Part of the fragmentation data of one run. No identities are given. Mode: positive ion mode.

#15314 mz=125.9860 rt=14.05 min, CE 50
mz,intensity
43.1513,75
49.1306,70
51.5497,71
70.3354,74
108.0445,100
119.8315,74

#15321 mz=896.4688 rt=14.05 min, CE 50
mz,intensity
650.2812,100

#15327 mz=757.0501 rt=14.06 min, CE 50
mz,intensity
663.4563,100

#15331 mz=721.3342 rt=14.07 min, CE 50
mz,intensity
411.6088,100

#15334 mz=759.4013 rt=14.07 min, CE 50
mz,intensity
570.3217,100
634.6301,95

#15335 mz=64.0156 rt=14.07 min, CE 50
mz,intensity
44.4959,92
54.7764,100
58.9821,96

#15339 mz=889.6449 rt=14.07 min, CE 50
mz,intensity
547.7882,100

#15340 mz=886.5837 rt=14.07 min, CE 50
mz,intensity
110.0715,100
113.9001,45
120.0816,52
142.8201,38

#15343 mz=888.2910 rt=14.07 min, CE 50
mz,intensity
105.1292,60
110.0713,100
120.0802,65
129.1024,56
237.0041,47
474.3914,57
496.2850,57

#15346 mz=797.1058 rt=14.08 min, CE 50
mz,intensity
418.5213,44
476.2499,42
524.2449,38
553.3107,65
654.3602,80
655.3742,45
693.3984,41
749.4442,56
767.4460,100
772.4207,48

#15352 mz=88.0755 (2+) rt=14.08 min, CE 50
mz,intensity
41.0386,8
41.7267,10
42.6116,9
43.0179,17
47.3674,8
70.0650,60
82.5019,8
88.0757,100

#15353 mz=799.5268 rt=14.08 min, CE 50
mz,intensity
591.8652,100

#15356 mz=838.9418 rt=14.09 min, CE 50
mz,intensity
96.0760,58
97.1198,44
104.0592,45
110.0714,100
404.9035,42
414.9152,46
461.0789,55
522.3651,45
708.0443,52

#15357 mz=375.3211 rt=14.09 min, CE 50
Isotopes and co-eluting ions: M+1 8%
mz,intensity
63.1567,100
69.8056,87
226.5793,94
245.3473,94

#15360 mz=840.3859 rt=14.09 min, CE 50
mz,intensity
840.0067,100
1132.8120,85

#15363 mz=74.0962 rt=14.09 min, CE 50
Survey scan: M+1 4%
mz,intensity
46.0651,11
74.0964,100

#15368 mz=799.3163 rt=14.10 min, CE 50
mz,intensity
482.2027,94
796.3019,100

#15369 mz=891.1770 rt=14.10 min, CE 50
mz,intensity
425.2147,40
445.2132,41
467.1882,38
494.2754,36
546.8211,32
553.3053,71
554.2989,47
654.3597,100
655.3661,51
749.4631,39
767.4395,83
769.4442,38
772.4232,43
772.9252,44
820.4813,78
840.9230,35
878.9863,62
888.4299,70

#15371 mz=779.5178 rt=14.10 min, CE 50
mz,intensity
84.0806,100
86.0961,51
129.1021,63
290.0581,36
382.3719,33
413.3359,33
559.8658,30

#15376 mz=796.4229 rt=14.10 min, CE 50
mz,intensity
401.0670,79
438.1892,85
438.6603,84
459.4153,79
461.6363,79
475.8160,88
487.5660,87
537.7758,91
566.2327,91
629.3204,79
701.7051,100

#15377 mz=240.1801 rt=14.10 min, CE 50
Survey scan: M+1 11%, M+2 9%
mz,intensity
61.5108,86
61.9683,95
89.0602,100
95.2625,89
180.8120,93
228.4172,99

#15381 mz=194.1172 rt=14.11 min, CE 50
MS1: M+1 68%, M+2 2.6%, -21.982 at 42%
mz,intensity
43.9242,9
58.0651,28
107.0490,23
135.0441,100
194.1180,55

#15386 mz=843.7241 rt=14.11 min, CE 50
mz,intensity
875.7786,64
1023.1202,80
1093.8724,98
2724.1709,100

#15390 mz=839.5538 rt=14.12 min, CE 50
mz,intensity
89.1272,49
110.0718,100
115.5015,44
120.0813,87
173.3338,45
188.5363,43
668.5540,51

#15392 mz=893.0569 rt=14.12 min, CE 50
mz,intensity
412.2960,70
867.7081,100

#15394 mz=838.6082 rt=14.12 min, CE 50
mz,intensity
110.0713,100
176.0358,69
206.1837,67
431.5153,68
556.2230,80

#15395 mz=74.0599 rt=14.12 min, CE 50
mz,intensity
46.0650,100
74.0601,5

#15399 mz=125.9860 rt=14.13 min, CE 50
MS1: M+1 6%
mz,intensity
42.9027,44
84.9601,76
108.0447,100

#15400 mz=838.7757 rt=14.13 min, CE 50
mz,intensity
87.6082,38
110.0715,100
124.5571,35
313.3885,35
376.0828,41

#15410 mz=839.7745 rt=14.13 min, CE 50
mz,intensity
110.0711,100
151.0253,38
197.0155,28
226.1993,31
229.8957,34
264.2279,32
279.8451,32
338.7536,35
653.5168,33
805.6873,34

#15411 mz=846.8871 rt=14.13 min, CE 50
mz,intensity
803.9373,100

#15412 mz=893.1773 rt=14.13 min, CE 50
mz,intensity
857.3307,100

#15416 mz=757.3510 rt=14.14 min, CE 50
mz,intensity
524.2415,69
654.3582,100

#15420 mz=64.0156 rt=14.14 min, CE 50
mz,intensity
57.8140,100

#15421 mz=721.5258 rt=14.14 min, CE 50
mz,intensity
599.6096,100

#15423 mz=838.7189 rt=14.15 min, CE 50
mz,intensity
95.0206,42
110.0713,100
129.1013,38
167.0260,35
600.2302,40

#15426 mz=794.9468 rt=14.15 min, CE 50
mz,intensity
86.2964,100
87.1949,77
105.1496,80
107.3456,84
205.7271,84
250.5477,79
363.8080,85
458.3206,79
466.0328,81

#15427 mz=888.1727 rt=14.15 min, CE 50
mz,intensity
110.0717,100
166.0473,37
430.8052,35
880.2281,41

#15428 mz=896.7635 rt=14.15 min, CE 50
mz,intensity
439.6652,61
896.7507,100

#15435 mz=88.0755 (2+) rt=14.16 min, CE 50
mz,intensity
40.4297,8
43.0179,21
43.8566,8
51.1134,11
54.8899,9
70.0652,46
88.0756,100
106.5238,9
108.4461,9
134.1632,9
141.4011,10
175.9117,9

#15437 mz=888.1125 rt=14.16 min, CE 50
mz,intensity
110.0712,100
129.1025,84
136.8829,72
506.8380,64
604.8074,71

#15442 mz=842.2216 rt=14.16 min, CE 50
mz,intensity
842.8936,85
933.1072,88
1092.9362,83
1570.6085,88
2785.8831,100

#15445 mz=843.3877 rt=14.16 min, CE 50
mz,intensity
510.2543,81
650.4840,97
654.3489,100

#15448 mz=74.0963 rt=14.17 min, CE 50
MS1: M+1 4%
mz,intensity
46.0651,11
74.0964,100

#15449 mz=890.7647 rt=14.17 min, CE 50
mz,intensity
445.2142,30
446.2106,25
467.1869,37
497.2158,44
524.2423,30
553.3065,40
554.2996,24
607.3428,31
654.3595,96
655.3576,42
693.3867,32
767.4432,100
768.4427,43
772.4290,37
820.4754,51
865.4791,39
866.4992,31

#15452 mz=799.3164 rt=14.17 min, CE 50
mz,intensity
799.8634,100
864.4661,64
923.4963,66
933.0455,53
2184.5503,58
2186.5273,70

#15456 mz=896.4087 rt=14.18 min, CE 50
mz,intensity
895.9928,100
1015.5278,78
1050.9131,69
1159.9237,79
1286.3993,73
2499.1201,86

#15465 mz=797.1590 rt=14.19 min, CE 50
mz,intensity
614.3295,32
637.3165,36
654.3597,81
655.3643,35
767.4474,100
768.4504,67

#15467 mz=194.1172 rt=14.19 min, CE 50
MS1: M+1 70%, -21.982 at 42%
mz,intensity
58.0650,28
107.0492,26
135.0441,100
194.1178,48

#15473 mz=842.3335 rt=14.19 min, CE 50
mz,intensity
842.4036,100
3618.8760,87
5897.5005,100

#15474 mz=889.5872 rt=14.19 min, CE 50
mz,intensity
1037.8160,97
2451.3335,100

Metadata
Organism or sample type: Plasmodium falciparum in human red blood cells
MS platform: Thermo Orbitrap Exploris 240
Strain: PfD7-GFP
Time: 8 h
Dose: 41 µM
Health: infected
Material: red blood cells
Sample: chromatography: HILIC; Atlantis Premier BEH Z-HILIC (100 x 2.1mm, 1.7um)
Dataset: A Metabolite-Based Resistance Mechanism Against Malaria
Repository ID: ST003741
